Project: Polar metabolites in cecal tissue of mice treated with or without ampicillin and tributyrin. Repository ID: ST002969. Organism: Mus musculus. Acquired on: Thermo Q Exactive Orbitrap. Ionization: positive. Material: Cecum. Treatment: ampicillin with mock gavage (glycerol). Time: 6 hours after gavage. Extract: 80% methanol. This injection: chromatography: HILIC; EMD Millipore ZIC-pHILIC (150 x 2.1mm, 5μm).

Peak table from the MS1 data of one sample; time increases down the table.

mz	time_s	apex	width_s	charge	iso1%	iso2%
206.048	896	8.1e4	9	-	-	-
246.181	896	7.4e4	18	-	-	-
205.118	896	7.4e4	16	-	-	-
450.177	897	4.4e5	15	1	20	5
449.182	897	1.1e5	15	-	-	-
686.359	897	7.5e4	17	2	72	-
370.134	898	1.3e5	20	-	-	-
503.187	899	2.3e5	13	-	-	-
330.073	900	7.7e5	18	-	-	-
233.059	900	6.4e5	17	-	-	-
219.097	900	5.4e5	13	-	-	-
346.047	900	5.3e5	18	-	-	-
292.156	900	5.0e5	24	-	-	-
76.020	900	3.7e5	13	-	-	-
291.160	900	1.6e5	11	-	-	-
142.032	900	1.1e5	15	-	-	-
637.157	900	1.3e5	20	1	23	-
659.164	900	1.0e5	13	1	29	12
748.298	900	8.4e4	22	-	-	-
655.310	900	8.1e4	17	2	63	-
757.384	900	7.3e4	15	1	43	-
76.021	902	8.3e5	17	-	-	-
276.119	902	6.7e5	15	-	-	-
162.021	902	3.8e5	15	-	-	-
425.044	902	2.2e5	20	-	-	-
352.080	902	1.8e5	15	-	-	-
245.059	902	1.7e5	17	-	-	-
100.021	902	1.7e5	13	-	-	-
191.164	902	1.4e5	52	-	-	-
137.610	902	1.1e5	13	-	-	-
269.113	902	8.5e4	11	-	-	-
79.021	904	5.8e5	195	-	-	-
58.064	904	2.3e5	7	-	-	-
58.558	904	1.5e5	7	-	-	-
126.055	904	9.1e4	18	-	-	-
98.984	906	3.7e5	9	-	-	-
102.055	907	6.7e5	31	-	-	-
71.073	907	2.1e5	7	-	-	-
812.260	908	3.9e5	24	1	34	13
531.137	908	1.9e5	20	1	17	-
798.240	908	1.7e5	11	1	29	16
482.198	908	8.8e4	18	1	19	18
104.107	909	6.4e5	29	-	-	-
56.050	909	2.6e5	20	-	-	-
395.161	909	2.3e5	18	-	-	-
184.154	909	2.3e5	20	-	-	-
288.075	909	1.9e5	15	-	-	-
151.035	909	1.8e5	59	-	-	-
167.013	909	1.1e5	56	-	-	-
589.283	910	1.1e5	17	1	32	-
206.055	911	6.2e5	24	-	-	-
259.092	911	5.5e5	13	-	-	-
60.081	911	3.8e5	15	-	-	-
72.081	911	2.8e5	24	-	-	-
124.039	911	1.2e5	9	-	-	-
637.312	911	7.7e5	20	3	103	-
513.140	911	4.5e5	20	1	19	-
478.487	911	2.5e5	18	-	-	-
529.113	911	1.4e5	17	1	22	9
609.328	911	8.6e4	15	1	26	-
650.207	911	8.1e4	33	1	30	-
478.988	911	7.3e4	17	-	-	-
86.096	913	7.9e5	27	-	-	-
124.999	913	7.0e5	17	-	-	-
98.984	913	6.0e5	11	-	-	-
112.050	913	1.7e5	7	-	-	-
539.282	913	3.7e5	24	-	-	-
478.236	913	2.7e5	18	2	60	-
710.224	913	2.5e5	26	1	26	7
474.173	913	1.9e5	15	1	22	-
446.152	913	1.2e5	22	-	-	-
360.150	915	7.7e5	38	1	27	-
222.029	915	3.5e5	24	-	-	-
106.086	915	2.1e5	37	-	-	-
151.565	915	1.5e5	18	-	-	-
534.175	915	1.1e5	18	1	19	-
571.235	917	1.8e5	18	1	28	-
131.034	918	5.0e5	16	-	-	-
265.072	918	2.2e5	51	-	-	-
84.081	918	1.9e5	18	-	-	-
548.172	919	1.7e5	13	1	22	-
246.061	920	3.1e5	18	-	-	-
189.087	920	1.7e5	15	-	-	-
124.058	920	9.5e4	16	-	-	-
490.226	921	1.1e5	16	-	-	-
149.057	922	8.6e5	16	-	-	-
365.105	922	3.0e5	13	-	-	-
381.079	922	2.7e5	9	-	-	-
148.001	922	1.4e5	13	-	-	-
172.060	924	1.8e5	11	-	-	-
70.065	924	1.0e5	9	-	-	-
303.177	924	8.3e4	18	-	-	-
115.086	926	5.4e5	27	-	-	-
190.071	926	4.7e5	15	-	-	-
233.149	926	4.5e5	14	-	-	-
262.151	926	3.8e5	18	-	-	-
275.171	926	3.4e5	16	-	-	-
145.119	926	3.4e5	9	-	-	-
110.071	926	2.0e5	27	-	-	-
245.077	926	1.8e5	14	-	-	-
80.049	926	1.0e5	15	-	-	-
213.094	926	7.4e4	7	-	-	-
454.209	926	1.6e5	13	1	21	-
606.269	926	1.4e5	14	1	30	-
494.271	926	9.7e4	24	1	25	-
219.097	928	2.4e5	35	-	-	-
256.093	928	1.8e5	14	-	-	-
76.039	928	1.7e5	49	-	-	-
261.108	928	1.2e5	13	-	-	-
688.242	928	1.3e5	18	1	25	-
274.103	929	7.2e5	16	1	18	-
289.162	929	2.8e5	16	-	-	-
345.105	929	1.7e5	13	-	-	-
186.053	929	1.3e5	9	-	-	-
150.058	929	8.1e4	40	-	-	-
159.076	929	7.2e4	33	-	-	-
778.314	930	1.7e5	14	1	33	-
98.060	931	3.1e5	11	-	-	-
226.071	931	1.4e5	13	-	-	-
96.044	931	8.9e4	7	-	-	-
576.258	931	5.0e5	13	1	30	-
470.144	931	4.4e5	14	1	20	-
710.252	931	3.6e5	13	1	32	9
812.260	931	3.6e5	23	-	-	-
471.182	931	1.6e5	22	1	24	78
709.255	931	1.4e5	13	-	-	-
736.712	931	1.0e5	20	3	126	-
72.979	933	4.7e5	18	-	-	-
145.119	933	3.9e5	11	-	-	-
292.102	933	3.0e5	16	-	-	-
234.145	933	1.6e5	16	-	-	-
81.033	933	7.2e4	18	-	-	-
666.245	933	7.6e5	13	1	26	8
548.199	933	5.2e5	18	1	20	6
504.192	933	2.6e5	22	-	-	-
547.203	933	1.4e5	20	-	-	-
559.095	933	1.1e5	23	1	15	-
530.189	933	9.9e4	18	1	20	-
448.192	933	8.9e4	13	-	-	-
444.151	933	7.2e4	16	-	-	-
428.176	935	8.4e5	16	-	-	-
306.129	935	7.7e5	23	1	14	-
85.028	935	5.1e5	31	-	-	-
180.086	935	4.7e5	20	-	-	-
145.049	935	3.0e5	18	-	-	-
97.028	935	2.5e5	16	-	-	-
282.118	935	1.6e5	14	-	-	-
235.092	935	1.6e5	16	-	-	-
349.117	935	1.3e5	38	-	-	-
238.092	935	1.3e5	16	-	-	-
314.134	935	1.2e5	13	-	-	-
337.160	935	1.1e5	14	-	-	-
283.103	935	9.5e4	9	-	-	-
487.165	935	2.5e5	16	1	19	-
480.182	935	2.5e5	27	-	-	-
626.176	935	1.9e5	18	1	32	-
768.257	935	1.8e5	20	1	30	16
773.212	935	9.3e4	23	1	58	-
550.234	935	8.4e4	20	-	-	-
325.113	936	7.2e5	16	1	15	-
343.123	936	3.6e5	18	1	26	-
163.060	936	3.3e5	18	-	-	-
204.087	936	3.0e5	18	-	-	-
127.039	936	3.0e5	18	-	-	-
261.156	936	2.8e5	11	-	-	-
194.118	936	2.1e5	195	-	-	-
335.063	936	2.1e5	13	-	-	-
218.125	936	1.7e5	14	-	-	-
278.123	936	1.6e5	11	-	-	-
157.080	936	1.5e5	25	-	-	-
318.129	936	1.3e5	37	-	-	-
70.065	936	1.3e5	11	-	-	-
92.046	936	1.2e5	14	-	-	-
234.097	936	1.2e5	46	-	-	-
233.077	936	1.1e5	18	-	-	-
251.150	936	9.9e4	20	-	-	-
202.071	936	9.6e4	14	-	-	-
248.113	936	9.1e4	16	-	-	-
266.087	936	8.8e4	14	-	-	-
201.087	936	8.6e4	11	-	-	-
158.081	936	7.5e4	158	-	-	-
776.204	937	2.2e5	16	1	38	17
456.200	937	1.2e5	16	1	24	-
74.024	938	7.7e5	14	-	-	-
139.055	938	7.2e5	13	-	-	-
187.019	938	4.1e5	16	-	-	-
271.104	938	4.0e5	16	-	-	-
342.139	938	3.8e5	22	-	-	-
292.114	938	2.5e5	13	-	-	-
285.119	938	2.4e5	16	-	-	-
172.116	938	1.5e5	44	-	-	-
247.165	938	1.4e5	29	-	-	-
175.071	938	1.3e5	16	-	-	-
70.029	938	1.3e5	14	-	-	-
304.187	938	1.2e5	14	-	-	-
148.097	938	1.1e5	219	-	-	-
241.155	938	1.1e5	171	-	-	-
122.081	938	1.1e5	38	-	-	-
429.179	938	1.1e5	14	-	-	-
338.182	938	7.4e4	9	-	-	-
